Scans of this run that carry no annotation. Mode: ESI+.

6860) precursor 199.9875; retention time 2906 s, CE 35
158.8381 <999>

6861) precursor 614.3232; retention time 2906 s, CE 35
189.2383 <85>, 274.7476 <216>, 288.1179 <233>, 321.9768 <123>, 335.3216 <58>, 391.0980 <53>, 453.8754 <134>, 477.0973 <162>,
489.0276 <99>, 516.0018 <140>, 518.5945 <209>, 523.8175 <72>, 538.9407 <128>, 560.4586 <67>, 566.0848 <231>, 567.5274 <999>,
568.3495 <277>, 570.5817 <188>, 571.5264 <185>, 572.8868 <311>, 576.1871 <542>, 577.8464 <82>, 588.6673 <389>, 589.9335 <77>,
593.3441 <105>, 595.8713 <919>, 597.0670 <665>, 598.2279 <198>

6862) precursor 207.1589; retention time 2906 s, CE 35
89.0179 <240>, 107.0393 <33>, 133.0280 <518>, 137.1498 <23>, 144.9881 <305>, 151.0025 <999>, 161.1564 <31>, 165.9797 <94>,
179.1264 <52>, 189.1732 <83>

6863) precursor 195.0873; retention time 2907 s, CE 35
89.0056 <116>, 110.0659 <27>, 133.0211 <97>, 138.0484 <999>, 151.0808 <76>, 153.0238 <40>, 153.9920 <87>, 163.1355 <38>,
167.0519 <21>, 177.0639 <86>

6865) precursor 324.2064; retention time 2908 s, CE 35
212.1563 <31>, 268.1522 <999>

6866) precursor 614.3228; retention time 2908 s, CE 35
203.0797 <80>, 226.0331 <65>, 263.0729 <142>, 318.9532 <97>, 434.1056 <80>, 467.2458 <46>, 469.0850 <80>, 490.7971 <225>,
533.7813 <189>, 547.0404 <104>, 568.0500 <551>, 570.9460 <209>, 573.0493 <225>, 573.9653 <45>, 576.3616 <239>, 577.9664 <73>,
579.0264 <346>, 584.3351 <205>, 595.4484 <999>, 596.2922 <791>, 605.9429 <430>

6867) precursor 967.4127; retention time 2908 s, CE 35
870.7509 <254>, 905.0837 <267>, 917.5038 <904>, 921.4784 <999>, 922.0963 <241>, 948.7122 <189>, 949.4894 <444>, 952.0312 <664>

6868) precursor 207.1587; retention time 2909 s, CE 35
89.0181 <213>, 119.0278 <28>, 132.9771 <400>, 145.0229 <307>, 151.0656 <999>, 160.9151 <37>, 165.1754 <26>, 166.1003 <95>,
189.1362 <97>

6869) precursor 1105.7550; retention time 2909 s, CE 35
874.2759 <999>, 974.5652 <577>, 1028.5474 <516>, 1086.7570 <701>

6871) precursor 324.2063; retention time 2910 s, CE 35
212.1315 <32>, 268.1547 <999>

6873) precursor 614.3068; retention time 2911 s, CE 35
343.6661 <93>, 381.9445 <242>, 383.2164 <156>, 399.1959 <235>, 441.9130 <648>, 518.2682 <112>, 541.0769 <283>, 543.2986 <114>,
549.2466 <57>, 558.2411 <198>, 567.7410 <433>, 568.3558 <605>, 569.6110 <366>, 570.7128 <220>, 572.8709 <752>, 574.7009 <106>,
575.8636 <253>, 578.1014 <450>, 579.0986 <150>, 596.1777 <999>, 597.0862 <260>, 602.2380 <607>

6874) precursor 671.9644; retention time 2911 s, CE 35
329.0546 <110>, 410.4381 <180>, 477.0158 <130>, 533.1375 <377>, 567.2863 <445>, 596.5184 <199>, 613.2430 <293>, 625.6207 <343>,
630.9826 <145>, 632.2194 <882>, 635.1216 <293>, 636.5681 <74>, 643.7338 <209>, 652.1417 <113>, 653.6389 <999>

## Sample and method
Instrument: LTQ-FT (Thermo Fisher Scientific)
Run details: blank injection
Dataset: LC-MS analysis of parsley
